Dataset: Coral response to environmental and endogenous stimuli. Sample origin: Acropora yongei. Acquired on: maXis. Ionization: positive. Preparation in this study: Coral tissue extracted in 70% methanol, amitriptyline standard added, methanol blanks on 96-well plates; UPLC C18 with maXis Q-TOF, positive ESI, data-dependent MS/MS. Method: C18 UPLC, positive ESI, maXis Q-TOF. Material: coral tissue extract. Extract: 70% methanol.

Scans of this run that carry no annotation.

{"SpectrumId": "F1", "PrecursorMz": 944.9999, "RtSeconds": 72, "msms": [[164.0553, 0.34], [275.1346, 0.28], [367.2666, 0.43], [642.6690, 0.34], [740.8879, 0.31], [762.6430, 0.37], [766.6328, 0.45], [767.3052, 0.38], [771.8986, 0.40], [924.3597, 0.28], [944.9893, 1.00]]}

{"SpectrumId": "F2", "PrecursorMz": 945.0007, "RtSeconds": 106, "msms": [[107.9656, 0.21], [107.9801, 0.30], [196.0947, 0.13], [737.7377, 0.27], [773.7289, 0.27], [797.7833, 0.24], [800.2134, 0.28], [889.6630, 0.12], [944.9936, 1.00]]}

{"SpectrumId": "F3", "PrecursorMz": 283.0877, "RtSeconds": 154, "msms": [[99.9856, 0.14], [116.9698, 0.11], [125.0203, 0.11], [136.0611, 1.00], [137.0621, 0.14], [177.9177, 0.14], [191.1078, 0.10], [194.0629, 0.14], [214.9574, 0.14], [216.8933, 0.13], [224.8939, 0.10], [225.0701, 0.13], [229.9328, 0.13], [230.9402, 0.16]]}

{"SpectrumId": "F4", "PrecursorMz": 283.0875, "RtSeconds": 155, "msms": [[112.0505, 0.10], [136.0616, 1.00], [137.0614, 0.12], [137.0924, 0.09], [144.0001, 0.10], [160.9879, 0.09], [183.0160, 0.07], [188.9487, 0.10], [194.1212, 0.07], [239.9130, 0.07], [240.9344, 0.08], [244.9202, 0.12], [260.9430, 0.09], [263.1401, 0.08]]}

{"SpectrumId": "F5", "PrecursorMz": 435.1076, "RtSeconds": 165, "msms": [[129.1031, 0.16], [136.0621, 1.00], [199.1499, 0.17], [216.0903, 0.20], [223.1079, 0.14], [273.9276, 0.13], [312.0499, 0.20], [312.3804, 0.14], [319.8427, 0.13], [339.8350, 0.12], [353.3578, 0.13], [384.4656, 0.16], [390.1800, 0.13], [394.8285, 0.13]]}

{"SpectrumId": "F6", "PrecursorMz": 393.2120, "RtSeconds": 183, "msms": [[129.1003, 0.12], [181.0933, 0.13], [182.1312, 0.11], [212.9169, 0.11], [232.0774, 0.11], [239.8913, 0.11], [265.0611, 0.11], [269.8618, 0.14], [280.1716, 0.12], [319.6718, 0.11], [330.9061, 0.13], [332.8530, 0.14], [372.8865, 0.13], [393.2087, 1.00]]}

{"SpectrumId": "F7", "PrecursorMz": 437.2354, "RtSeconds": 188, "msms": [[102.0518, 0.18], [110.0747, 0.23], [129.1008, 0.16], [133.0332, 0.15], [209.1238, 0.15], [222.9046, 0.16], [235.0975, 0.15], [237.1127, 0.15], [241.9144, 0.17], [272.9467, 0.17], [303.8636, 0.15], [365.3730, 0.15], [429.1563, 0.16], [437.2361, 1.00]]}

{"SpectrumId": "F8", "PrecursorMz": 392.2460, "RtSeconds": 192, "msms": [[144.0995, 0.12], [149.0242, 0.14], [242.1620, 0.12], [272.1736, 0.12], [283.0904, 0.09], [297.1741, 0.09], [298.1893, 0.12], [306.1923, 0.17], [314.2031, 0.11], [326.6902, 0.13], [328.8780, 0.10], [343.7204, 0.23], [344.2170, 0.20], [392.2452, 1.00]]}

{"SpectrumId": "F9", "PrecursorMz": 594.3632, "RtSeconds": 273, "msms": [[104.1065, 0.48], [106.1146, 0.10], [132.1008, 0.22], [178.1042, 0.13], [188.0661, 0.11], [342.8353, 0.15], [480.2976, 0.15], [558.3444, 0.66], [559.3530, 0.19], [576.3518, 1.00], [577.3585, 0.57], [578.3488, 0.16], [591.2776, 0.13], [594.3546, 0.28]]}

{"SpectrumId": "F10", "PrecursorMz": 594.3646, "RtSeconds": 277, "msms": [[104.1065, 0.42], [105.1104, 0.25], [132.0991, 0.57], [160.9804, 0.20], [163.0296, 0.23], [191.0666, 0.24], [263.1369, 0.30], [363.1894, 0.22], [372.1493, 0.19], [480.2914, 0.23], [558.3396, 0.67], [575.3036, 0.22], [576.3511, 1.00], [594.3669, 0.40]]}

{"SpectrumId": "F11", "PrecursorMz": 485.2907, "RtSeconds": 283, "msms": [[121.0558, 0.23], [199.1501, 0.26], [215.0772, 0.27], [223.1902, 0.27], [262.1469, 0.27], [299.1815, 0.24], [332.0368, 0.24], [409.2012, 0.25], [412.2871, 1.00], [413.2876, 0.52], [416.5081, 0.33], [422.8110, 0.23], [470.2842, 0.28], [483.3034, 0.36]]}

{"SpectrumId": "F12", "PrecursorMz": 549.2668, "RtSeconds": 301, "msms": [[104.1047, 0.18], [135.0794, 0.23], [136.0387, 0.17], [140.0864, 0.19], [193.0936, 0.18], [201.1234, 0.17], [279.0832, 0.17], [282.1168, 0.17], [296.1218, 0.17], [380.0180, 0.22], [385.2110, 0.18], [480.5002, 0.19], [547.2494, 0.18], [549.2648, 1.00]]}

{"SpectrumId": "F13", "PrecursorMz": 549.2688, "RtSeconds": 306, "msms": [[109.0623, 0.14], [120.0788, 0.14], [198.0503, 0.14], [261.0616, 0.16], [282.1034, 0.16], [293.1396, 0.16], [310.2101, 0.16], [366.8657, 0.15], [419.3594, 0.17], [451.4922, 0.15], [461.2321, 0.15], [493.2035, 0.15], [547.2486, 0.56], [549.2645, 1.00]]}

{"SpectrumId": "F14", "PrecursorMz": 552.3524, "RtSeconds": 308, "msms": [[67.9555, 0.14], [104.1080, 0.62], [132.1024, 0.50], [167.0332, 0.14], [178.1169, 0.23], [179.1116, 0.14], [181.0960, 0.17], [184.0722, 0.42], [321.1360, 0.13], [395.8613, 0.14], [534.3426, 0.96], [535.3416, 0.63], [536.3633, 0.20], [552.3529, 1.00]]}

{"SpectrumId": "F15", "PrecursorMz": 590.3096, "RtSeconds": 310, "msms": [[138.0659, 0.16], [176.1544, 0.15], [184.0736, 1.00], [258.2306, 0.15], [313.1727, 0.17], [323.1653, 0.15], [331.2565, 0.21], [365.1570, 0.16], [405.2985, 0.47], [406.3039, 0.32], [434.0732, 0.15], [450.7915, 0.17], [474.2615, 0.17], [588.3757, 0.19]]}

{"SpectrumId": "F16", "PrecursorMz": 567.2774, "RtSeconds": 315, "msms": [[101.0791, 0.06], [104.1062, 0.12], [132.1010, 0.09], [185.0434, 0.07], [201.0446, 0.06], [265.0447, 0.06], [275.0753, 0.06], [358.1209, 0.11], [359.1248, 0.08], [442.2432, 1.00], [443.2449, 0.34], [444.2575, 0.06], [455.0938, 0.06], [565.3211, 0.07]]}

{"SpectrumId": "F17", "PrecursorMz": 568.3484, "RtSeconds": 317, "msms": [[133.1137, 0.09], [167.0641, 0.09], [219.0883, 0.11], [306.1569, 0.09], [309.1711, 0.09], [337.2719, 0.09], [442.2425, 1.00], [443.2467, 0.20], [444.8488, 0.11], [485.1754, 0.09], [530.7074, 0.10], [550.3320, 0.09], [566.3123, 0.09], [568.3491, 0.14]]}

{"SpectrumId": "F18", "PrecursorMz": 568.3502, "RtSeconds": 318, "msms": [[104.1073, 0.27], [176.0929, 0.51], [178.1090, 0.32], [182.1206, 0.26], [184.0747, 0.33], [222.1182, 0.25], [265.1099, 0.25], [306.1550, 1.00], [361.2090, 0.39], [409.2534, 0.26], [441.5265, 0.26], [442.2408, 0.44], [480.4878, 0.27], [523.2198, 0.25]]}

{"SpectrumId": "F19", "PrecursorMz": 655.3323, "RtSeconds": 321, "msms": [[119.0854, 0.31], [123.1162, 0.31], [127.0376, 1.00], [145.0498, 0.39], [161.1316, 0.46], [162.1326, 0.30], [173.1315, 0.47], [175.1451, 0.32], [183.0636, 0.40], [193.0911, 0.32], [215.1801, 0.30], [239.1807, 0.38], [253.1578, 0.39], [331.2239, 0.58]]}

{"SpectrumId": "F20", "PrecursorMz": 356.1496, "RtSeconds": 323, "msms": [[130.9993, 0.27], [156.0345, 0.64], [158.9939, 0.25], [177.0059, 0.24], [194.0995, 0.30], [228.0526, 0.28], [229.0558, 0.21], [261.0239, 0.28], [275.1228, 1.00], [293.0448, 0.23], [293.0664, 0.21], [311.0674, 0.33], [313.1509, 0.29], [356.1494, 0.30]]}

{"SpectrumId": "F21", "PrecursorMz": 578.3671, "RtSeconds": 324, "msms": [[104.1065, 0.51], [119.0843, 0.14], [184.0717, 0.62], [235.0884, 0.13], [303.1529, 0.13], [307.1194, 0.14], [392.4395, 0.16], [400.2167, 0.14], [454.2834, 0.14], [551.5385, 0.15], [560.3603, 0.59], [561.3548, 0.27], [568.1888, 0.13], [578.3688, 1.00]]}

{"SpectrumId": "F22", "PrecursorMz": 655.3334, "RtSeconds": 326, "msms": [[121.0994, 0.54], [127.0381, 0.45], [131.0870, 0.33], [135.1132, 0.32], [145.0495, 1.00], [145.0982, 0.49], [147.1149, 0.31], [161.1332, 0.50], [175.1482, 0.41], [185.1354, 0.39], [257.1910, 0.32], [332.2213, 0.32], [333.2410, 0.76], [361.2233, 0.32]]}

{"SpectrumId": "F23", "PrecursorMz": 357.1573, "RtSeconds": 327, "msms": [[131.0006, 0.27], [147.0303, 0.29], [156.0358, 0.83], [158.9966, 0.35], [219.0176, 0.17], [219.0529, 0.25], [228.0581, 1.00], [237.0623, 0.33], [275.1230, 0.25], [276.1304, 0.71], [293.0561, 0.45], [311.0633, 0.23], [315.1624, 0.19], [357.1535, 0.34]]}

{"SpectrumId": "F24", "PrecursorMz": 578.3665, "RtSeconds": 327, "msms": [[104.1068, 0.43], [132.1024, 0.19], [148.0863, 0.13], [184.0738, 0.28], [276.1359, 0.12], [285.1372, 0.12], [291.1571, 0.12], [357.1531, 0.12], [406.0793, 0.12], [452.1034, 0.12], [560.3593, 0.26], [561.4075, 0.12], [576.3514, 1.00], [578.3684, 0.69]]}

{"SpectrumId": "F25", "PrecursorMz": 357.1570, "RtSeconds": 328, "msms": [[131.0011, 0.39], [147.0335, 0.28], [156.0348, 0.96], [158.9965, 0.28], [191.0420, 0.30], [203.0203, 0.30], [228.0564, 0.57], [275.1214, 0.47], [276.1309, 1.00], [293.0554, 0.28], [311.0672, 0.43], [313.1370, 0.34], [355.1824, 0.43], [357.1526, 0.52]]}

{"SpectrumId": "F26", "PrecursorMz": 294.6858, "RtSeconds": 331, "msms": [[104.1069, 0.15], [112.1222, 0.17], [125.0001, 0.29], [149.1028, 0.20], [149.1344, 0.16], [152.1510, 0.24], [163.0728, 0.14], [179.1506, 0.15], [180.1508, 0.17], [184.0741, 1.00], [187.1531, 0.16], [217.1152, 0.16], [253.9375, 0.20], [275.2073, 0.15]]}

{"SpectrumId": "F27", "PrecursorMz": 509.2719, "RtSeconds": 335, "msms": [[104.1099, 0.12], [141.0706, 0.12], [259.0822, 0.12], [265.1229, 0.13], [270.1825, 0.12], [277.2216, 0.13], [281.1220, 0.12], [336.8774, 0.14], [357.2105, 0.12], [359.2143, 0.11], [409.2052, 0.12], [449.2856, 0.17], [507.2665, 0.16], [509.2684, 1.00]]}

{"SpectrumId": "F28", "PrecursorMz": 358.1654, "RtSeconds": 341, "msms": [[107.0853, 0.22], [130.0503, 0.17], [147.0299, 0.40], [156.0354, 0.37], [196.1104, 0.19], [203.0194, 0.22], [228.0596, 0.62], [237.0645, 0.28], [259.1238, 0.18], [277.1381, 1.00], [293.0528, 0.48], [311.0622, 0.24], [317.1720, 0.18], [358.1636, 0.36]]}

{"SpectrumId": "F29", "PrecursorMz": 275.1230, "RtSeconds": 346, "msms": [[98.9782, 0.25], [105.0704, 0.32], [110.0144, 0.27], [117.0711, 0.26], [119.0843, 0.47], [127.0447, 0.24], [128.0246, 0.24], [131.0009, 1.00], [133.0036, 0.25], [147.0323, 0.23], [175.0915, 0.26], [194.0992, 0.23], [203.0237, 0.24], [235.1265, 0.33]]}

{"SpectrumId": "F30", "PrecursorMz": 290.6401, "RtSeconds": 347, "msms": [[97.1013, 0.19], [112.9910, 0.30], [125.0009, 0.44], [131.0575, 0.21], [166.0163, 0.18], [166.0599, 0.16], [181.0291, 0.18], [184.0738, 1.00], [190.0831, 0.19], [198.9729, 0.18], [201.0390, 0.16], [208.0037, 0.26], [240.1013, 0.39], [269.9274, 0.17]]}

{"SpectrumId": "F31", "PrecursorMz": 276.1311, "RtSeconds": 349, "msms": [[91.0512, 0.15], [95.0844, 0.25], [98.9759, 0.23], [105.0709, 0.21], [107.0862, 0.16], [123.0172, 0.16], [123.0834, 0.16], [131.0026, 1.00], [147.0331, 0.32], [149.0123, 0.47], [156.0364, 0.89], [158.9980, 0.24], [191.0223, 0.17], [209.0383, 0.20]]}

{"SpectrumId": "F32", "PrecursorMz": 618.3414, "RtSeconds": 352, "msms": [[125.0982, 0.20], [147.1214, 0.22], [151.1118, 0.20], [175.1456, 0.27], [179.1446, 0.24], [223.1275, 0.20], [317.2513, 0.34], [319.1915, 0.20], [359.2789, 0.28], [360.2983, 0.32], [433.3307, 1.00], [434.3417, 0.28], [446.3227, 0.25], [537.3110, 0.20]]}

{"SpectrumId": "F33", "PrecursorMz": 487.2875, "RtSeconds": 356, "msms": [[123.0432, 0.04], [155.0712, 0.05], [169.0168, 0.04], [179.0368, 0.04], [195.1427, 0.04], [218.9143, 0.04], [221.0779, 0.04], [259.0832, 0.05], [261.0294, 0.04], [279.1496, 0.04], [354.8479, 0.04], [360.1761, 0.04], [476.4298, 0.04], [487.2880, 1.00]]}

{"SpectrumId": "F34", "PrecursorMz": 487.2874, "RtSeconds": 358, "msms": [[169.0842, 0.09], [188.0825, 0.09], [193.0938, 0.08], [205.9131, 0.09], [243.0550, 0.10], [251.0848, 0.08], [251.1258, 0.08], [301.0948, 0.09], [315.1194, 0.09], [332.7949, 0.08], [333.2017, 0.09], [345.2051, 0.08], [444.2612, 0.09], [487.2860, 1.00]]}

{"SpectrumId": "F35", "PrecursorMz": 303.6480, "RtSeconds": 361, "msms": [[104.1063, 0.35], [112.9875, 0.27], [124.9994, 0.43], [131.0006, 0.18], [136.9324, 0.18], [167.0436, 0.25], [181.0260, 0.32], [184.0730, 1.00], [201.0475, 0.19], [210.9640, 0.30], [231.0688, 0.21], [237.0794, 0.19], [240.1008, 0.62], [249.0811, 0.19]]}

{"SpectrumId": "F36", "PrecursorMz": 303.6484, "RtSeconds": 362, "msms": [[104.1049, 0.18], [112.9904, 0.31], [125.0016, 0.31], [139.0293, 0.24], [149.1051, 0.15], [158.0395, 0.23], [162.9465, 0.18], [166.0637, 0.21], [181.0231, 0.19], [184.0737, 1.00], [198.9684, 0.14], [212.2375, 0.46], [240.0987, 0.50], [265.1024, 0.14]]}

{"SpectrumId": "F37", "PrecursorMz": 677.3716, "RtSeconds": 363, "msms": [[155.0763, 0.15], [242.1499, 0.15], [253.1198, 0.19], [254.1403, 0.16], [331.1559, 0.15], [352.0011, 0.17], [356.8944, 0.16], [391.1713, 0.15], [409.2654, 0.16], [421.1938, 0.14], [441.2963, 0.18], [483.9487, 0.18], [632.2877, 0.15], [677.3708, 1.00]]}

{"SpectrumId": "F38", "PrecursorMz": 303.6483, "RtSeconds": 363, "msms": [[103.0395, 0.20], [109.0957, 0.21], [119.0171, 0.20], [136.1039, 0.23], [136.9340, 0.24], [144.1435, 0.23], [184.0742, 0.39], [187.9353, 0.21], [212.2378, 1.00], [231.1175, 0.22], [240.1003, 0.30], [248.2548, 0.23], [265.1205, 0.23], [299.9048, 0.21]]}

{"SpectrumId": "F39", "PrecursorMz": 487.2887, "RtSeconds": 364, "msms": [[123.0831, 0.13], [129.0331, 0.14], [134.0753, 0.14], [135.0009, 0.13], [256.9113, 0.16], [271.8894, 0.15], [300.8499, 0.13], [347.1732, 0.14], [357.2368, 0.14], [373.2229, 0.16], [394.2043, 0.15], [395.1334, 0.14], [427.2420, 0.13], [487.2871, 1.00]]}

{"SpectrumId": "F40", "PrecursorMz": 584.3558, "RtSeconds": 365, "msms": [[104.1046, 0.07], [240.1011, 0.10], [304.1415, 0.08], [319.2736, 0.07], [362.6586, 0.07], [395.9288, 0.07], [426.2758, 0.07], [481.2574, 0.20], [519.5844, 0.07], [525.2814, 1.00], [526.2836, 0.40], [527.2756, 0.08], [531.2514, 0.07], [550.3337, 0.09]]}

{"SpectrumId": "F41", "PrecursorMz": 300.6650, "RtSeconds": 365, "msms": [[91.0505, 0.40], [104.1062, 0.79], [118.0788, 0.42], [122.0168, 0.38], [133.0993, 0.56], [145.0985, 0.49], [157.1053, 0.44], [158.1071, 0.76], [171.1245, 0.38], [184.0741, 1.00], [195.0623, 0.41], [219.0677, 0.38], [240.0999, 0.44], [291.0007, 0.39]]}

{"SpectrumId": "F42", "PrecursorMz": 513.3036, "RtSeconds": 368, "msms": [[121.0623, 0.06], [137.1343, 0.06], [145.0983, 0.06], [184.0783, 0.05], [185.0452, 0.10], [199.0572, 0.06], [263.0883, 0.06], [275.0618, 0.05], [298.8853, 0.08], [330.1065, 0.06], [341.9036, 0.07], [360.1085, 0.07], [363.2006, 0.06], [513.3052, 1.00]]}

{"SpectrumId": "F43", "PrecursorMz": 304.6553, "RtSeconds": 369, "msms": [[104.1074, 0.47], [105.0704, 0.34], [112.9901, 0.34], [124.9992, 0.57], [131.0005, 0.36], [136.9324, 0.52], [159.1146, 0.34], [162.9467, 0.34], [167.0480, 0.36], [181.0226, 0.57], [184.0752, 0.92], [192.9586, 0.38], [213.2378, 0.35], [240.0988, 1.00]]}

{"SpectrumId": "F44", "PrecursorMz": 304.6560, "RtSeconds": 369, "msms": [[104.1073, 0.38], [107.1071, 0.24], [112.9899, 0.34], [125.0018, 0.75], [136.9287, 0.31], [172.1281, 0.25], [184.0742, 1.00], [193.0467, 0.24], [198.9645, 0.26], [212.2415, 0.30], [217.0808, 0.20], [240.1008, 0.68], [266.1151, 0.36], [297.1090, 0.22]]}

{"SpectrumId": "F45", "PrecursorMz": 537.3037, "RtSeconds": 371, "msms": [[132.9874, 0.13], [135.0818, 0.12], [161.1041, 0.13], [193.0800, 0.13], [211.0625, 0.18], [257.1378, 0.12], [275.1015, 0.13], [311.1225, 0.13], [316.9663, 0.16], [362.9921, 0.15], [384.1770, 0.13], [457.5175, 0.16], [461.3466, 0.19], [537.2996, 1.00]]}

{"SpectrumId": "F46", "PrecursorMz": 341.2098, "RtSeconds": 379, "msms": [[96.0840, 0.44], [105.0712, 0.48], [110.0183, 0.38], [112.0820, 0.37], [119.0863, 1.00], [121.0993, 0.40], [133.0976, 0.67], [134.0992, 0.40], [142.0767, 0.41], [161.1179, 0.42], [176.1387, 0.42], [191.1488, 0.40], [224.9444, 0.64], [262.1753, 0.41]]}

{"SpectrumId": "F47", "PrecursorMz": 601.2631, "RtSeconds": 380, "msms": [[147.1140, 0.09], [149.1365, 0.09], [162.1361, 0.09], [199.1496, 0.10], [200.1000, 0.10], [233.1413, 0.09], [291.0138, 0.08], [355.1252, 0.09], [405.2806, 0.08], [474.4379, 0.10], [479.3053, 0.09], [490.2200, 0.09], [599.1881, 0.09], [601.2617, 1.00]]}

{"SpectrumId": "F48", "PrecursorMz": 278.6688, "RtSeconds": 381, "msms": [[104.1073, 0.82], [112.9900, 0.74], [118.9186, 0.78], [136.9314, 1.00], [162.9468, 0.44], [174.9438, 0.31], [180.9595, 0.30], [184.0720, 0.72], [192.9577, 0.43], [210.9679, 0.43], [211.9712, 0.37], [228.9772, 0.29], [236.9880, 0.29], [254.9926, 0.32]]}

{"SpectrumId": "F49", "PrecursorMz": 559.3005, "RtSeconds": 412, "msms": [[115.0430, 0.16], [149.0981, 0.18], [192.1826, 0.18], [195.0033, 1.00], [269.0403, 0.32], [291.2354, 0.15], [365.3001, 0.76], [371.2058, 0.16], [373.2386, 0.25], [383.1523, 0.16], [391.2467, 0.18], [396.8961, 0.23], [423.1715, 0.16], [425.2661, 0.18]]}

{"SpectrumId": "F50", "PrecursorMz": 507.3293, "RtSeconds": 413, "msms": [[149.0326, 0.20], [194.9849, 0.16], [209.0870, 0.23], [221.0373, 0.19], [262.1054, 0.19], [287.1271, 0.16], [320.2386, 0.19], [373.2180, 0.20], [403.1815, 0.16], [434.9490, 0.17], [463.2532, 0.20], [473.3177, 0.16], [487.3883, 0.18], [507.3314, 1.00]]}

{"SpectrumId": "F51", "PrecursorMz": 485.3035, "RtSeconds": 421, "msms": [[104.1022, 0.17], [111.0751, 0.14], [135.0055, 0.16], [176.9951, 0.12], [267.1648, 0.11], [309.1422, 0.15], [316.9733, 0.14], [327.1841, 0.11], [417.1741, 0.11], [427.2730, 0.11], [431.3817, 0.11], [445.2658, 1.00], [446.2791, 0.20], [483.2576, 0.13]]}

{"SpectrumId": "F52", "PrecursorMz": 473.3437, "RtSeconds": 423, "msms": [[107.9663, 0.16], [163.1517, 0.13], [190.9952, 0.14], [213.0216, 0.15], [224.9091, 0.14], [279.1103, 0.13], [337.1551, 0.17], [361.8596, 0.19], [372.3030, 0.14], [375.2348, 0.15], [427.8676, 0.16], [457.3220, 0.14], [458.3397, 0.17], [473.3416, 1.00]]}

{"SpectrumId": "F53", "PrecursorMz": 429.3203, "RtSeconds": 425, "msms": [[91.0560, 0.19], [97.0992, 0.16], [117.9965, 0.13], [143.0034, 0.13], [181.0851, 0.18], [203.0669, 0.15], [243.0330, 0.15], [245.0881, 0.16], [352.2061, 0.19], [369.2096, 0.24], [370.2201, 0.14], [377.1950, 0.16], [408.1183, 0.14], [429.3168, 1.00]]}

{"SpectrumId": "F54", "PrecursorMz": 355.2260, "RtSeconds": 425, "msms": [[105.0692, 0.76], [119.0863, 0.38], [122.0952, 1.00], [134.0969, 0.98], [135.0770, 0.40], [160.1246, 0.52], [169.1047, 0.40], [170.1622, 0.39], [175.1393, 0.53], [185.1353, 0.55], [201.0865, 0.43], [216.1798, 0.43], [223.1451, 0.73], [272.1547, 0.60]]}

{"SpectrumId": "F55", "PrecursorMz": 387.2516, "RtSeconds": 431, "msms": [[127.0087, 0.20], [129.0556, 0.16], [136.0759, 0.16], [136.1247, 0.25], [145.1103, 0.23], [151.0653, 0.17], [171.0836, 0.24], [195.1206, 0.15], [216.1407, 0.17], [217.1191, 0.18], [259.1322, 1.00], [260.1237, 0.21], [301.1673, 0.18], [359.1801, 0.18]]}

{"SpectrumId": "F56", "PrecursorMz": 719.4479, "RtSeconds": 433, "msms": [[164.0803, 0.17], [167.0616, 0.07], [215.1017, 0.06], [244.1060, 0.08], [245.1149, 1.00], [246.1190, 0.31], [353.2094, 0.09], [354.2079, 0.09], [369.2411, 0.08], [371.1828, 0.39], [371.2195, 0.68], [372.1855, 0.12], [372.2182, 0.27], [373.2006, 0.06]]}

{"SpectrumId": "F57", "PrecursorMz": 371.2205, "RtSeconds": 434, "msms": [[105.0635, 0.15], [121.1040, 0.16], [135.0865, 0.15], [137.1367, 0.16], [145.1030, 0.17], [158.0996, 0.16], [195.1124, 0.15], [205.1086, 0.21], [211.1174, 0.16], [233.1216, 0.17], [245.1151, 1.00], [246.1160, 0.16], [254.1468, 0.17], [324.3252, 0.15]]}

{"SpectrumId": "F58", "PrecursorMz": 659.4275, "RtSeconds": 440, "msms": [[209.0462, 0.15], [209.0865, 0.18], [222.1862, 0.14], [247.9536, 0.14], [327.1985, 0.17], [329.2059, 0.28], [351.2285, 0.15], [353.2068, 1.00], [354.2100, 0.29], [397.2245, 0.14], [398.8961, 0.16], [410.2159, 0.15], [471.1367, 0.14], [538.2988, 0.16]]}

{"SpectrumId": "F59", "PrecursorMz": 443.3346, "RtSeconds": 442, "msms": [[135.1189, 0.24], [144.0598, 0.19], [154.8954, 0.19], [161.1319, 0.22], [181.0827, 0.28], [192.1106, 0.20], [229.0646, 0.19], [334.1032, 0.19], [359.2292, 0.19], [381.2492, 0.21], [390.2744, 0.19], [405.2452, 0.21], [424.0147, 0.22], [443.3355, 1.00]]}

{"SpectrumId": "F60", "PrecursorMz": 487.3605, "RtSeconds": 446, "msms": [[120.0854, 0.11], [145.9986, 0.12], [195.1011, 0.14], [211.0739, 0.12], [227.0568, 0.11], [275.2070, 0.13], [277.1418, 0.10], [279.2030, 0.11], [289.1768, 0.12], [327.9620, 0.12], [376.1948, 0.10], [419.1640, 0.10], [444.0596, 0.12], [487.3552, 1.00]]}

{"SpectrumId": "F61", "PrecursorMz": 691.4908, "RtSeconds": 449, "msms": [[123.0368, 0.07], [271.1320, 0.12], [293.1232, 0.08], [303.0771, 0.09], [327.1737, 0.07], [341.1795, 0.09], [349.2476, 0.09], [357.2387, 1.00], [358.2403, 0.22], [359.2578, 0.12], [409.2859, 0.07], [415.2501, 0.08], [513.8891, 0.09], [574.2018, 0.08]]}

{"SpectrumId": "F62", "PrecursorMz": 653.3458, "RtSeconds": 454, "msms": [[181.1227, 0.17], [376.0442, 0.12], [415.2250, 0.12], [557.3057, 0.13], [558.3174, 0.16], [575.3087, 0.29], [576.3073, 0.20], [593.3189, 0.21], [610.3491, 0.16], [635.3300, 0.25], [636.3277, 0.13], [637.3414, 0.15], [651.4310, 0.12], [653.3434, 1.00]]}

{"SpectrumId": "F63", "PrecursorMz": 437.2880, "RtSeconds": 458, "msms": [[109.0999, 0.15], [123.0766, 0.18], [147.0371, 0.17], [173.0539, 0.18], [223.0926, 0.15], [266.2918, 0.15], [279.8256, 0.14], [334.8824, 0.15], [335.2103, 0.15], [349.2014, 0.38], [351.2253, 0.16], [403.2810, 1.00], [404.2841, 0.54], [405.2832, 0.28]]}

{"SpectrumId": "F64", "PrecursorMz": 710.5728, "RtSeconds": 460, "msms": [[287.1633, 0.05], [293.2385, 0.05], [305.9138, 0.05], [355.2251, 1.00], [356.2279, 0.18], [357.2258, 0.10], [375.3012, 0.05], [378.1505, 0.05], [378.3346, 0.63], [379.2305, 0.30], [379.2785, 0.05], [379.3322, 0.11], [380.2317, 0.08], [429.1811, 0.05]]}

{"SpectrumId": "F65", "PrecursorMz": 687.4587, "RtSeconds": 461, "msms": [[184.0741, 0.20], [185.0701, 0.12], [209.1350, 0.11], [319.2585, 0.10], [327.1762, 0.10], [344.1070, 0.09], [346.0738, 0.13], [350.3035, 0.10], [354.1168, 0.09], [355.2223, 1.00], [356.2288, 0.31], [357.2323, 0.09], [439.1574, 0.09], [524.8220, 0.11]]}

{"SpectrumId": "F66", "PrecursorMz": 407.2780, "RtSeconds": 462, "msms": [[119.0812, 0.06], [132.9255, 0.05], [254.9437, 0.06], [263.1628, 0.06], [281.1700, 0.20], [292.2310, 0.07], [293.1435, 0.05], [295.1515, 0.27], [296.1514, 0.08], [341.2602, 0.05], [347.2938, 0.06], [388.2250, 0.05], [405.1211, 0.05], [407.2765, 1.00]]}

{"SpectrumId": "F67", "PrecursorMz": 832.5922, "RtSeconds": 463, "msms": [[132.1040, 0.15], [158.9692, 0.14], [174.9386, 0.15], [184.0701, 0.14], [185.0788, 0.16], [261.1392, 0.15], [321.1218, 0.15], [355.2047, 0.13], [594.8518, 0.14], [651.7824, 0.14], [729.1421, 0.19], [814.5868, 1.00], [815.5839, 0.33], [832.5941, 0.73]]}

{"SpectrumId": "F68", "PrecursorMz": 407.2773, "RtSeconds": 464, "msms": [[124.0458, 0.08], [132.9924, 0.06], [135.0522, 0.06], [184.0776, 0.06], [210.0148, 0.06], [249.1059, 0.07], [250.1719, 0.07], [281.1740, 0.15], [282.1702, 0.06], [295.1514, 0.26], [296.1561, 0.12], [307.2566, 0.08], [349.1591, 0.07], [407.2776, 1.00]]}

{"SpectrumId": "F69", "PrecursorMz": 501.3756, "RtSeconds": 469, "msms": [[147.1195, 0.10], [174.0873, 0.10], [174.9707, 0.11], [182.9143, 0.10], [243.9440, 0.10], [260.0059, 0.11], [307.2601, 0.09], [313.2015, 0.09], [397.2656, 0.11], [453.2229, 0.10], [481.2528, 0.09], [499.2614, 0.09], [499.3459, 0.09], [501.3821, 1.00]]}

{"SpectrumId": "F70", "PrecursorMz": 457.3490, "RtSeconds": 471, "msms": [[170.0744, 0.14], [193.9910, 0.12], [211.0973, 0.16], [325.2363, 0.17], [343.1944, 0.14], [344.1978, 0.13], [355.1748, 0.15], [361.2125, 0.14], [361.8595, 0.12], [365.1530, 0.12], [391.1559, 0.13], [455.1837, 0.13], [455.2304, 0.11], [457.3495, 1.00]]}

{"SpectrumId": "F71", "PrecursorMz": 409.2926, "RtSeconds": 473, "msms": [[127.1097, 0.24], [135.1161, 0.42], [149.0275, 0.26], [161.0890, 0.23], [199.0715, 0.27], [215.1853, 0.23], [231.2114, 0.23], [233.1825, 0.36], [281.1767, 0.59], [282.1708, 0.32], [297.1656, 0.24], [344.2017, 0.24], [407.2673, 0.32], [409.2927, 1.00]]}

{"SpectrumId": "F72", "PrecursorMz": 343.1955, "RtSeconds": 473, "msms": [[123.0169, 0.27], [124.0123, 0.20], [141.0260, 0.19], [150.1350, 0.21], [164.0707, 0.20], [175.1124, 0.19], [186.0467, 0.19], [201.1717, 0.20], [213.1698, 0.22], [229.0773, 0.23], [232.0837, 0.22], [233.1248, 0.21], [235.0980, 0.20], [343.1964, 1.00]]}

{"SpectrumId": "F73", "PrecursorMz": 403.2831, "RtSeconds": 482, "msms": [[127.1120, 0.16], [179.1411, 0.28], [187.1477, 0.15], [203.1014, 0.27], [261.1361, 0.16], [273.1467, 0.60], [307.2280, 0.15], [358.2683, 0.16], [360.2864, 0.15], [363.2849, 0.29], [381.1951, 0.20], [385.2719, 1.00], [386.2673, 0.65], [387.2776, 0.21]]}

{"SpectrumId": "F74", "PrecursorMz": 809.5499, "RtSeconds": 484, "msms": [[184.0837, 0.18], [385.2661, 0.15], [388.8722, 0.15], [403.2839, 0.70], [404.2820, 0.39], [427.2413, 0.52], [428.2450, 0.27], [428.9218, 0.19], [429.2594, 1.00], [430.2769, 0.35], [431.2521, 0.15], [432.2759, 0.15], [593.3286, 0.18], [807.4944, 0.17]]}

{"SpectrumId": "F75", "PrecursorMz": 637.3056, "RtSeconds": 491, "msms": [[226.9470, 0.34], [249.1466, 0.19], [297.8994, 0.16], [307.1307, 0.23], [319.1177, 0.17], [337.0313, 0.16], [353.2688, 0.18], [360.9142, 0.16], [383.2671, 0.17], [391.8140, 0.17], [394.0824, 0.18], [525.1710, 0.27], [581.2429, 1.00], [582.2443, 0.31]]}

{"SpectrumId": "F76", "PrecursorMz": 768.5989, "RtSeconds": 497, "msms": [[184.0739, 1.00], [226.9546, 0.11], [328.8963, 0.14], [362.9187, 0.14], [401.8589, 0.11], [437.1838, 0.12], [461.9851, 0.10], [481.0984, 0.13], [482.9073, 0.11], [483.2704, 0.10], [494.7698, 0.10], [496.1563, 0.12], [633.1136, 0.10], [691.7427, 0.11]]}

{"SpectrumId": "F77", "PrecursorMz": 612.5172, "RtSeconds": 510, "msms": [[111.1152, 0.15], [123.1142, 0.12], [153.1643, 0.13], [154.1708, 0.16], [171.1013, 0.15], [195.1765, 0.12], [207.1776, 0.13], [239.2357, 0.12], [252.1017, 0.14], [297.2115, 0.41], [371.1676, 0.14], [376.3308, 0.14], [527.2067, 0.12], [612.5172, 1.00]]}

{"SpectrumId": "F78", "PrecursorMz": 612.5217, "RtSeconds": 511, "msms": [[109.1040, 0.15], [143.1060, 0.12], [144.1022, 0.13], [223.0951, 0.15], [239.2426, 0.12], [262.9175, 0.12], [270.9779, 0.13], [295.1915, 0.13], [297.2047, 0.44], [318.8542, 0.12], [331.1562, 0.12], [400.3326, 0.12], [610.4994, 0.14], [612.5162, 1.00]]}

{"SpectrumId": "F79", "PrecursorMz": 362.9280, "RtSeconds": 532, "msms": [[122.9772, 0.78], [158.9649, 0.87], [197.8882, 0.66], [211.0510, 0.62], [216.1058, 0.61], [225.0762, 0.54], [226.9519, 0.61], [231.1296, 0.59], [267.0838, 0.57], [276.1822, 0.46], [301.1434, 0.62], [361.1633, 0.47], [361.2343, 1.00], [361.2919, 0.50]]}

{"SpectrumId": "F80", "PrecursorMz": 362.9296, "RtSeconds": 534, "msms": [[123.1009, 0.78], [142.9395, 0.76], [158.9615, 0.81], [159.9670, 0.61], [179.1438, 0.85], [226.9490, 0.93], [240.9285, 0.78], [255.0997, 0.85], [277.1356, 0.91], [360.2412, 0.64], [361.1219, 0.99], [361.1748, 0.93], [361.2379, 0.72], [361.2473, 1.00]]}

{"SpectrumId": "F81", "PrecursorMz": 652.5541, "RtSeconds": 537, "msms": [[123.1229, 0.20], [144.1077, 0.18], [165.1610, 0.16], [177.0403, 0.16], [209.1702, 0.17], [226.9492, 0.17], [235.1285, 0.21], [332.2908, 0.21], [368.2858, 0.20], [396.3173, 0.16], [411.2450, 0.18], [607.3969, 0.16], [650.4219, 0.20], [652.5496, 1.00]]}

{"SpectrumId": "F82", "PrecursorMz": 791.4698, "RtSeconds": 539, "msms": [[184.0696, 0.33], [243.9521, 0.13], [265.9590, 0.13], [271.1019, 0.12], [375.2956, 0.12], [433.0402, 0.12], [599.8069, 0.12], [605.4644, 0.11], [606.4980, 0.16], [729.4776, 0.25], [730.4738, 0.12], [788.5545, 0.28], [789.5632, 0.14], [791.4675, 1.00]]}

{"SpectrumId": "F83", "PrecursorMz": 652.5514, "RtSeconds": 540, "msms": [[144.0954, 0.13], [158.9663, 0.14], [165.1608, 0.15], [189.1627, 0.14], [226.9481, 0.14], [243.0267, 0.13], [243.9406, 0.31], [255.0608, 0.17], [320.2480, 0.13], [337.2457, 0.15], [473.8702, 0.16], [542.3181, 0.15], [575.4791, 0.13], [652.5461, 1.00]]}

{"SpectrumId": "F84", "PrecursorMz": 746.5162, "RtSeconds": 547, "msms": [[193.0887, 0.10], [200.9571, 0.27], [270.9718, 0.16], [291.2322, 0.11], [305.1703, 0.10], [336.9272, 0.17], [404.9047, 0.10], [413.2699, 0.11], [446.9004, 0.11], [473.9110, 0.12], [502.8738, 0.11], [629.1903, 0.10], [702.5795, 0.10], [746.5165, 1.00]]}

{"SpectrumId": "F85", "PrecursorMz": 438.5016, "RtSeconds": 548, "msms": [[127.1099, 0.08], [149.1322, 0.08], [160.1258, 0.08], [186.2262, 0.09], [208.0954, 0.07], [211.1005, 0.08], [216.9232, 0.10], [221.1113, 0.07], [263.1600, 0.09], [301.2475, 0.10], [371.1678, 0.11], [378.2522, 0.09], [399.3106, 0.12], [438.5007, 1.00]]}

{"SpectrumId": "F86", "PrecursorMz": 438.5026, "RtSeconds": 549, "msms": [[132.9879, 0.15], [137.0975, 0.12], [149.0230, 0.11], [184.0276, 0.13], [186.0444, 0.13], [214.2642, 0.11], [241.1329, 0.11], [270.3140, 0.09], [277.1494, 0.11], [333.1591, 0.10], [349.1814, 0.10], [364.3329, 0.10], [391.1765, 0.14], [438.5023, 1.00]]}

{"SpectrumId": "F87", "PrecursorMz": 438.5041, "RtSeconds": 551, "msms": [[111.1153, 0.08], [167.0723, 0.10], [174.9259, 0.08], [182.8873, 0.07], [205.1177, 0.11], [212.1139, 0.07], [214.2554, 0.09], [231.1362, 0.07], [271.3194, 0.09], [301.2132, 0.08], [310.1308, 0.08], [349.3189, 0.10], [397.2020, 0.07], [438.5037, 1.00]]}

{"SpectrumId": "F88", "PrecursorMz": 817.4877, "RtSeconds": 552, "msms": [[184.0761, 0.16], [218.0961, 0.20], [294.9416, 0.32], [361.3419, 0.16], [393.3017, 0.36], [394.3000, 0.29], [412.2069, 0.17], [413.2702, 0.23], [566.3139, 0.19], [572.3256, 0.24], [611.8302, 0.18], [752.5877, 0.19], [815.5629, 0.17], [817.4940, 1.00]]}

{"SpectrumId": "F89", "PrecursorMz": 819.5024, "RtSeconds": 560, "msms": [[90.9762, 0.20], [107.9675, 0.20], [158.9687, 0.17], [184.0753, 0.17], [243.9483, 0.15], [342.8640, 0.17], [354.8849, 0.15], [392.8529, 0.17], [404.9157, 0.15], [412.0107, 0.15], [557.8652, 0.15], [621.3198, 0.14], [748.5381, 0.18], [819.4929, 1.00]]}

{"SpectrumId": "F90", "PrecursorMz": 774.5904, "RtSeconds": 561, "msms": [[150.1320, 0.16], [158.9660, 0.14], [207.0966, 0.19], [216.9221, 0.20], [226.9584, 0.44], [242.9428, 0.15], [300.9042, 0.19], [362.9186, 0.20], [385.2456, 0.15], [504.8549, 0.17], [540.8633, 0.17], [652.8835, 0.17], [716.3849, 0.15], [774.5841, 1.00]]}

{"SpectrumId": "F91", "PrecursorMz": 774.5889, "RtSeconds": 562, "msms": [[104.1079, 0.15], [132.1054, 0.23], [158.9659, 0.25], [200.9558, 0.17], [227.9599, 0.19], [345.2940, 0.16], [354.9084, 0.15], [394.8947, 0.21], [407.0863, 0.14], [413.2722, 0.14], [421.7803, 0.14], [472.8969, 0.18], [498.8821, 0.22], [774.5861, 1.00]]}
